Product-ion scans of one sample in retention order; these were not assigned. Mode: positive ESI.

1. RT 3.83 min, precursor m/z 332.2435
85.027:35
101.059:8
133.068:14
145.053:29
149.132:9
187.983:11
253.037:10
253.119:11
255.159:22
268.043:9
273.052:9
281.969:11
292.956:11
294.037:11
308.876:11
314.224:10
316.212:13
332.241:100

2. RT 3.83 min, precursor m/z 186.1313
77.024:12
111.043:17
120.963:12
145.103:43
161.932:13
162.059:15
163.115:100
163.942:28
163.974:10
164.123:12
165.123:9
167.013:12
167.142:16
173.067:14
175.083:14
176.979:15
181.954:13
186.130:32

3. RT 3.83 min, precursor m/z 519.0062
80.948:21
166.913:13
167.964:15
207.095:11
224.946:11
235.039:18
259.952:13
273.921:14
312.876:11
327.013:11
344.967:13
357.047:13
360.118:13
493.173:12
498.497:23
507.498:100
516.522:14
516.764:15

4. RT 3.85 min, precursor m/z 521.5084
136.926:20
157.084:19
158.961:18
198.954:17
234.959:27
263.055:17
270.816:17
285.875:15
301.026:15
341.936:17
346.139:18
452.481:16
452.956:16
463.954:16
498.493:33
507.492:100
508.005:21
516.499:20

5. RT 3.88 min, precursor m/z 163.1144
75.023:18
84.958:21
114.949:14
117.051:9
120.025:17
122.963:16
127.093:19
128.051:33
135.111:11
140.061:16
144.828:15
145.093:13
145.115:13
146.981:12
149.056:12
151.064:12
160.057:9
163.115:100

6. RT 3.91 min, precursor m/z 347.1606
115.040:12
137.077:14
159.141:11
180.068:12
191.082:33
193.137:11
212.092:40
213.105:14
215.114:10
216.107:40
226.102:10
228.103:10
231.114:23
233.126:23
302.967:11
329.155:50
330.158:27
347.164:100

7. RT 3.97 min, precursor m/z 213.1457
84.959:9
100.119:12
111.977:12
123.081:12
125.097:16
131.930:14
137.097:10
143.993:21
150.062:11
150.897:14
157.015:10
181.125:11
182.095:12
182.816:14
187.033:10
189.999:12
204.078:12
213.145:100

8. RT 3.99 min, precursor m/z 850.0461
93.864:10
171.990:8
258.127:8
299.933:9
306.922:8
320.923:9
456.950:8
535.106:8
557.939:11
675.958:14
685.151:12
709.117:9
774.184:11
807.994:100
809.022:13
810.000:11
848.242:9
850.046:18

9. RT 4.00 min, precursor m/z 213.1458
80.947:6
84.956:3
96.043:5
113.065:5
131.929:16
134.980:4
137.027:5
149.940:7
152.951:5
155.104:3
157.016:4
172.994:4
174.005:4
195.128:4
208.001:3
211.006:5
213.145:100

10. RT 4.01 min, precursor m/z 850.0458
86.099:7
129.052:6
175.037:6
225.934:6
245.939:8
254.967:8
255.212:11
271.120:6
299.921:6
675.985:10
676.960:6
678.013:6
696.081:6
808.002:100
809.028:18
810.029:6
817.934:6
820.722:7

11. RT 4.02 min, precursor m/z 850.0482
226.908:5
235.001:5
240.086:4
243.936:5
245.937:19
248.915:5
249.147:6
274.956:4
300.864:5
317.951:4
338.946:8
369.220:7
642.850:4
682.885:6
807.999:100
808.995:10
809.077:5
850.051:18

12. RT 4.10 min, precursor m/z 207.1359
84.960:5
109.062:6
124.048:6
128.966:6
129.058:6
131.082:6
135.081:6
135.115:8
146.033:7
146.095:5
149.067:8
164.115:6
164.968:5
186.076:10
190.089:6
190.127:6
193.984:6
207.135:100

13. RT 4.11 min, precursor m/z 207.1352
80.943:7
86.097:6
88.045:6
98.977:6
101.988:7
102.973:7
133.066:7
143.996:7
148.090:10
163.111:6
163.146:9
164.115:6
177.008:9
179.000:6
185.082:6
186.009:6
189.049:8
207.137:100

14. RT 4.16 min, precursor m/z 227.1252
84.958:21
98.986:17
113.964:12
115.040:14
118.942:16
128.949:31
134.973:9
137.066:12
155.033:12
161.971:14
163.027:13
169.084:12
169.184:13
184.992:14
186.984:15
204.978:18
211.135:10
227.127:100

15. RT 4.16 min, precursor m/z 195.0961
81.074:46
83.021:29
97.030:59
101.066:36
111.960:51
135.043:100
141.030:46
142.005:27
161.093:41
169.118:21
172.975:33
176.855:30
177.088:13
179.032:38

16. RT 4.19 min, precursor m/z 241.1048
111.078:11
120.980:14
125.097:13
127.979:17
149.125:11
156.992:9
157.992:9
159.967:6
168.068:14
171.025:9
176.990:6
179.144:19
186.071:6
198.960:8
203.991:10
223.080:12
239.080:7
241.103:100

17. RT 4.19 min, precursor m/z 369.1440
137.061:14
147.101:10
171.100:11
197.131:14
221.118:9
235.985:10
250.159:9
252.063:11
263.151:9
307.220:12
325.141:13
330.955:9
337.088:15
337.121:100
338.114:9
339.229:10
349.166:10
367.179:10

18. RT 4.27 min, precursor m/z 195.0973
83.932:45
92.055:32
110.067:38
111.095:42
114.963:42
123.116:42
126.997:40
135.046:100
136.955:26
138.065:49
144.996:42
149.011:39
153.019:49
155.026:48
172.980:38
175.092:42
177.054:26
193.129:52

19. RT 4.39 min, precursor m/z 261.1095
82.946:11
90.946:11
142.122:12
171.104:11
190.985:12
191.958:11
193.151:9
199.105:8
221.022:11
237.945:4
238.987:13
246.229:11
261.110:100

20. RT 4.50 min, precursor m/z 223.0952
112.005:6
127.040:7
135.977:6
147.119:6
149.056:7
153.052:10
153.947:6
156.998:6
163.040:7
163.096:7
181.086:100
182.092:18
194.999:6
198.933:6
200.976:10
206.115:6
206.976:7
216.961:7

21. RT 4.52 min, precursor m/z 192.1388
91.053:13
99.003:12
99.987:14
101.938:11
109.066:11
119.050:29
124.990:18
135.028:11
138.003:14
140.947:5
152.894:13
155.111:16
162.999:12
174.992:11
192.140:100

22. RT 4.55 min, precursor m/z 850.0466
86.097:10
138.107:9
185.949:12
227.102:10
227.922:11
245.932:28
308.749:10
317.936:12
360.928:9
405.018:10
436.010:11
508.486:10
589.306:9
632.731:9
753.669:11
808.005:100
809.016:39
850.051:16

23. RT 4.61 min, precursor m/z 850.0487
120.077:11
129.105:10
153.985:10
183.956:12
216.965:11
275.179:14
297.933:11
299.928:18
389.147:13
431.949:14
561.962:10
610.537:18
646.311:14
684.863:16
750.681:14
808.001:100
809.011:19
850.046:29

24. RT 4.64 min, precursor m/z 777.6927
172.949:6
197.059:6
223.066:6
300.839:7
318.871:5
322.960:13
323.963:7
328.865:5
350.973:17
450.880:8
604.804:16
680.828:6
694.004:7
712.445:6
731.684:100
732.699:14
743.636:8
777.690:52

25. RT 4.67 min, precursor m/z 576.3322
104.105:25
124.998:27
126.002:10
134.109:15
166.063:11
167.077:13
172.916:10
184.073:100
401.313:11
408.180:35
409.183:16
451.991:11
454.068:11
540.305:41
542.283:12
558.325:30
559.326:20
560.401:11

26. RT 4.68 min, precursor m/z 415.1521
110.072:19
142.936:100
168.063:18
199.153:19
201.162:14
216.186:14
229.057:16
229.982:19
256.216:21
274.227:20
284.906:15
294.922:17
311.151:16
313.016:18
338.979:15
339.222:19
370.098:15
370.914:14

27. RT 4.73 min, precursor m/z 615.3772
115.078:15
161.128:13
184.072:24
189.100:19
201.161:17
216.185:14
225.924:14
245.224:13
253.192:38
281.229:22
340.133:13
367.294:14
385.307:100
403.331:28
557.276:18
579.346:17
590.304:17
597.236:23

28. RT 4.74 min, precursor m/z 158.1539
79.057:12
95.082:16
102.091:13
113.961:12
114.983:12
115.949:10
115.964:18
116.979:12
116.998:13
126.024:21
135.955:9
135.994:4
148.960:15
158.155:100

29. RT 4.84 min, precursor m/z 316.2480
85.028:25
95.091:1
117.999:1
144.096:1
155.142:6
257.176:8
258.173:1
281.210:1
316.250:100

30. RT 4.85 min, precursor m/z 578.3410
104.089:13
104.108:59
104.904:15
105.109:16
109.101:16
124.999:42
184.074:67
269.822:23
295.081:13
321.282:18
351.120:16
420.022:15
542.330:62
543.341:19
554.025:14
560.341:100
561.330:45
575.327:18

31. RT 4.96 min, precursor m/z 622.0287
205.960:2
225.931:3
227.923:3
229.924:2
243.938:2
247.933:3
254.929:2
269.938:2
290.926:3
329.963:2
331.953:3
393.965:3
457.981:2
475.997:2
477.988:3
540.006:10
619.396:2
622.026:100

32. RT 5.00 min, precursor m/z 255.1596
83.050:7
100.990:7
109.104:13
126.970:11
127.078:11
137.094:10
139.114:7
167.146:10
169.955:9
176.153:7
179.105:9
180.987:7
187.026:7
195.138:100
218.204:7
223.169:7
239.145:8
255.161:84

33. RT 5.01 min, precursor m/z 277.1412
82.947:11
119.088:10
135.082:9
154.999:14
163.987:10
168.859:6
171.045:16
201.050:6
217.042:14
218.887:15
219.058:11
233.108:12
237.064:10
253.098:6
259.727:15
260.281:11
269.056:11
277.142:100

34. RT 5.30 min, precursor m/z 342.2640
85.027:28
99.043:4
111.082:4
124.988:4
125.094:4
169.007:4
185.091:6
195.104:5
199.060:7
234.952:5
240.061:4
249.105:6
258.120:5
262.878:4
284.198:5
336.170:5
338.378:4
342.266:100

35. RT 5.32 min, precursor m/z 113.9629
85.064:16
90.946:31
97.064:13
98.081:16
113.962:100

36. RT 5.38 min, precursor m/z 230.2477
115.046:4
118.996:5
125.988:5
161.081:6
176.044:7
189.890:6
201.987:6
211.165:6
211.939:5
212.234:18
221.832:6
230.250:100

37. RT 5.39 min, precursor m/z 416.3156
76.038:29
119.085:14
123.113:13
145.099:12
149.132:12
152.119:13
185.134:15
199.148:15
213.169:19
215.178:17
217.159:13
319.010:14
323.284:24
324.278:22
341.284:22
342.291:15
351.146:13
416.318:100

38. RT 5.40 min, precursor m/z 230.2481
84.958:10
98.986:7
116.968:8
124.089:9
131.059:7
137.097:17
138.997:14
147.026:10
148.090:14
148.923:7
149.095:10
161.002:13
186.968:7
205.032:8
212.078:8
213.116:9
213.163:9
230.246:100

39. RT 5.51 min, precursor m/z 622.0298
186.964:3
226.978:2
227.921:3
243.938:3
245.939:4
267.944:3
269.935:2
289.937:7
311.947:3
331.965:2
350.952:2
351.965:2
411.989:3
415.972:3
475.994:5
540.003:14
558.010:4
622.027:100

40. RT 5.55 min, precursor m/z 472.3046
123.087:10
167.092:10
234.918:9
256.864:9
263.122:9
280.991:9
301.178:10
352.749:10
389.069:10
391.398:11
398.099:10
431.230:10
435.253:9
438.353:9
445.120:12
448.087:11
454.293:11
472.307:100

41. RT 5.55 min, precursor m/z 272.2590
80.945:18
118.090:12
204.994:10
211.047:22
213.187:12
214.017:7
226.222:15
243.081:14
250.103:11
253.174:11
254.246:100
255.256:8
256.259:17

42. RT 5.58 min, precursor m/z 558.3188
104.107:70
105.108:7
146.981:7
173.135:8
184.075:20
186.985:7
295.115:8
321.217:9
332.949:8
416.257:8
437.184:7
473.254:8
499.242:100
519.003:8
542.321:31
543.322:16
555.304:10
558.319:93

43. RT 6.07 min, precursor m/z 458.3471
85.026:40
121.101:6
123.039:7
205.822:7
233.225:8
256.928:6
261.125:7
315.259:14
317.180:6
340.838:8
359.243:8
399.097:8
399.277:9
401.221:7
412.873:6
431.031:8
456.337:6
458.344:100

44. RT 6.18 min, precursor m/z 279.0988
95.088:3
105.068:5
119.086:5
129.056:5
135.083:22
148.896:4
178.057:6
205.057:3
212.976:8
223.102:4
246.097:5
254.089:6
257.088:5
276.796:2
279.098:100

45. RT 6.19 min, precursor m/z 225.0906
77.036:10
105.033:10
107.084:13
111.116:10
138.893:12
157.910:11
165.070:47
174.047:13
183.099:11
191.177:11
197.094:87
198.100:20
207.059:16
209.136:12
210.065:10
211.073:10
221.066:10
225.093:100

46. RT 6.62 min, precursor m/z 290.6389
86.097:34
104.109:46
112.993:23
118.920:47
121.100:21
124.997:23
154.939:21
162.945:32
184.076:100
186.099:21
193.052:24
206.059:28
210.970:38
228.993:31
240.029:24
240.099:68
256.995:30
266.157:25

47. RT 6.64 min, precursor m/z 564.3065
104.109:51
137.973:13
145.022:16
146.975:20
189.962:17
233.153:15
271.913:12
283.063:16
291.143:14
301.300:13
319.230:13
370.330:17
389.265:13
505.226:57
507.509:23
540.149:13
561.801:16
564.309:100

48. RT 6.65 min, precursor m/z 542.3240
86.095:15
104.107:69
146.983:16
161.137:7
165.086:7
177.166:7
184.073:99
186.076:12
276.036:7
445.174:7
481.230:34
498.497:8
498.984:9
507.496:26
510.001:12
523.740:7
540.315:57
542.327:100

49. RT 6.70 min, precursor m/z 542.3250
104.106:41
184.076:100
256.147:15
260.886:12
317.139:13
411.307:13
434.969:13
437.193:17
467.272:14
481.223:22
498.493:31
498.991:17
500.487:13
507.502:54
507.993:13
509.503:15
524.300:26
542.331:72

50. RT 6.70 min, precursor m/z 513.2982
104.106:70
140.070:5
146.980:14
163.013:7
184.069:21
198.973:5
237.220:8
281.246:5
294.180:5
311.184:11
311.257:31
316.967:7
429.170:5
457.233:100
458.234:36
476.311:7
484.256:6
513.298:54

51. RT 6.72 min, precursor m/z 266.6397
80.948:26
85.023:37
86.098:32
95.083:23
98.976:45
104.106:55
112.996:47
127.076:37
136.932:28
139.031:67
149.010:37
162.002:49
162.949:32
184.073:72
198.962:28
226.970:41
240.102:100
240.924:39

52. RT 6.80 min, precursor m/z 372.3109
85.028:32
85.097:4
98.975:3
107.016:4
223.034:4
246.127:3
248.990:6
255.159:4
268.177:4
278.126:4
283.110:4
313.239:9
314.857:4
319.980:3
320.106:4
353.090:3
369.165:4
372.314:100

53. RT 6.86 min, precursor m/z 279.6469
86.095:10
104.105:35
107.083:10
110.975:10
112.991:27
118.919:14
124.998:34
136.929:13
154.942:18
162.946:18
172.953:12
181.026:36
184.073:84
185.071:10
210.965:18
240.100:100
250.110:12
271.149:11

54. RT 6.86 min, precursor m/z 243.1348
95.087:22
96.086:7
109.100:16
115.076:7
147.117:5
148.089:7
163.147:12
169.000:8
180.064:5
182.986:5
183.169:13
183.777:5
185.081:5
189.167:6
225.112:7
225.220:7
243.135:100

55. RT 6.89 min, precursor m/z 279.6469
86.095:35
95.088:10
104.107:12
112.047:8
112.991:24
118.919:21
125.000:68
136.932:9
162.944:23
166.061:19
175.033:9
180.956:12
181.023:20
184.074:66
216.975:19
221.154:10
240.100:100
246.994:13

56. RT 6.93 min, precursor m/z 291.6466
86.094:64
104.106:42
112.990:16
125.000:45
136.929:22
148.119:13
154.943:18
162.947:22
175.082:15
184.074:100
191.112:13
192.955:14
193.052:20
203.038:14
211.071:14
233.148:26
240.099:51
249.186:70

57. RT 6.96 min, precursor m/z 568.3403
86.095:4
124.999:18
169.915:4
184.075:100
185.076:5
334.151:7
385.300:6
439.071:5
471.150:4
507.241:6
509.184:5
566.318:6
568.344:51

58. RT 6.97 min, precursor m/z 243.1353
134.992:7
143.048:7
146.072:7
172.991:5
175.031:6
210.122:5
220.045:4
231.108:7
241.159:2
243.134:100

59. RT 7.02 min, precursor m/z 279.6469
86.096:27
104.105:34
112.990:45
118.920:16
124.998:15
131.001:21
136.930:28
154.942:12
162.946:33
167.045:13
180.959:13
181.025:10
184.073:100
192.955:16
210.966:14
216.977:19
240.099:37
258.040:13

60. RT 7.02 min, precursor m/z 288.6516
86.095:55
95.086:29
104.106:74
125.000:42
136.932:38
170.910:31
181.025:28
184.074:76
196.931:26
214.943:50
237.992:96
240.098:48
241.103:37
256.003:100
256.097:27
258.025:28
269.102:29
279.125:31

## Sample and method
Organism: Homo sapiens
Instrument: maXis 4G
Preparation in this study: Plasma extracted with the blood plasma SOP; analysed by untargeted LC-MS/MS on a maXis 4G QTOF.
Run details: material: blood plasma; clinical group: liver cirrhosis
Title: Nobel twin study blood plasma
